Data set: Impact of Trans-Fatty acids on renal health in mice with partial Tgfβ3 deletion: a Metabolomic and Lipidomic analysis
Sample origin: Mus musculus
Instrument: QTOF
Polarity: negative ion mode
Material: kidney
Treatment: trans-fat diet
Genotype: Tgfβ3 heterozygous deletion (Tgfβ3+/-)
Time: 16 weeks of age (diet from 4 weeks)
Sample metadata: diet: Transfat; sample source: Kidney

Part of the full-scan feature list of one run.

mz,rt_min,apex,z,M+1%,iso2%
996.947,30.29,9.4e2,-,-,-
140.996,30.31,9.0e2,-,-,-
889.938,30.32,1.2e3,-,-,-
265.970,30.32,8.7e2,-,-,-
227.968,30.32,8.3e2,-,-,-
275.905,30.34,1.4e3,-,-,-
178.952,30.34,1.4e3,-,-,-
606.038,30.34,1.2e3,-,-,-
172.868,30.34,1.1e3,-,-,-
57.951,30.39,1.6e3,-,-,-
233.931,30.39,8.9e2,-,-,-
225.897,30.42,1.2e3,-,-,-
1024.930,30.44,8.8e2,-,-,-
178.950,30.46,1.3e3,-,-,-
371.901,30.46,8.8e2,-,-,-
254.935,30.47,2.3e3,-,-,-
95.953,30.47,1.1e3,-,-,-
299.934,30.49,1.7e3,-,-,-
103.950,30.49,1.0e3,-,-,-
260.915,30.51,1.0e3,-,-,-
248.899,30.51,9.3e2,-,-,-
329.029,30.52,1.4e3,-,-,-
229.916,30.52,9.8e2,-,-,-
104.959,30.54,1.2e3,-,-,-
522.971,30.54,8.9e2,-,-,-
355.029,30.56,1.7e3,-,-,-
188.943,30.57,1.2e3,-,-,-
96.939,30.57,1.1e3,-,-,-
1065.991,30.57,9.0e2,-,-,-
262.911,30.57,9.0e2,-,-,-
250.981,30.57,8.5e2,-,-,-
203.943,30.59,1.1e3,-,-,-
489.828,30.59,9.2e2,-,-,-
449.970,30.59,9.0e2,-,-,-
438.966,30.59,8.3e2,-,-,-
291.884,30.61,9.1e2,-,-,-
217.952,30.62,9.4e2,-,-,-
340.204,30.62,8.6e2,-,-,-
233.946,30.64,1.1e3,-,-,-
104.996,30.64,8.3e2,-,-,-
447.973,30.66,1.4e3,-,-,-
117.936,30.66,1.1e3,-,-,-
139.891,30.66,9.9e2,-,-,-
1095.932,30.66,9.4e2,-,-,-
151.895,30.69,1.1e3,-,-,-
324.886,30.69,1.1e3,-,-,-
145.897,30.69,1.0e3,-,-,-
134.988,30.72,1.1e3,-,-,-
265.971,30.72,9.3e2,-,-,-
105.014,30.72,8.9e2,-,-,-
610.973,30.72,8.3e2,-,-,-
578.968,30.74,8.9e2,-,-,-
152.898,30.76,1.0e3,-,-,-
188.933,30.76,9.8e2,-,-,-
806.970,30.79,9.7e2,-,-,-
351.908,30.79,9.2e2,-,-,-
532.018,30.82,1.8e3,-,-,-
104.957,30.82,1.0e3,-,-,-
356.922,30.82,1.0e3,-,-,-
272.960,30.82,9.9e2,-,-,-
643.850,30.82,9.3e2,-,-,-
291.885,30.84,8.9e2,-,-,-
290.936,30.86,1.2e3,-,-,-
521.991,30.86,1.2e3,-,-,-
228.964,30.86,9.5e2,-,-,-
254.986,30.86,9.4e2,-,-,-
340.984,30.86,9.1e2,-,-,-
328.956,30.87,2.1e3,-,-,-
131.969,30.87,9.8e2,-,-,-
301.931,30.87,9.1e2,-,-,-
303.913,30.89,1.1e3,-,-,-
474.977,30.89,1.0e3,-,-,-
165.041,30.89,8.6e2,-,-,-
374.955,30.91,1.4e3,-,-,-
263.869,30.91,1.0e3,-,-,-
424.911,30.91,8.9e2,-,-,-
116.986,30.92,1.9e3,-,-,-
385.981,30.92,1.3e3,-,-,-
339.987,30.92,8.6e2,-,-,-
384.864,30.92,8.5e2,-,-,-
104.996,30.92,8.4e2,-,-,-
322.890,30.96,1.1e3,-,-,-
294.887,30.97,1.0e3,-,-,-
308.909,30.97,9.0e2,-,-,-
596.006,30.99,9.6e2,-,-,-
137.900,31.01,1.0e3,-,-,-
680.057,31.01,9.4e2,-,-,-
89.025,31.01,9.0e2,-,-,-
105.014,31.01,8.7e2,-,-,-
437.815,31.01,8.5e2,-,-,-
188.947,31.02,1.1e3,-,-,-
938.933,31.04,2.9e3,1,29,-
231.931,31.04,1.4e3,-,-,-
209.927,31.06,1.7e3,-,-,-
94.919,31.06,1.3e3,-,-,-
324.890,31.07,1.0e3,-,-,-
266.151,31.09,9.5e2,-,-,-
366.905,31.09,8.7e2,-,-,-
176.951,31.11,2.8e3,-,-,-
398.885,31.11,1.3e3,-,-,-
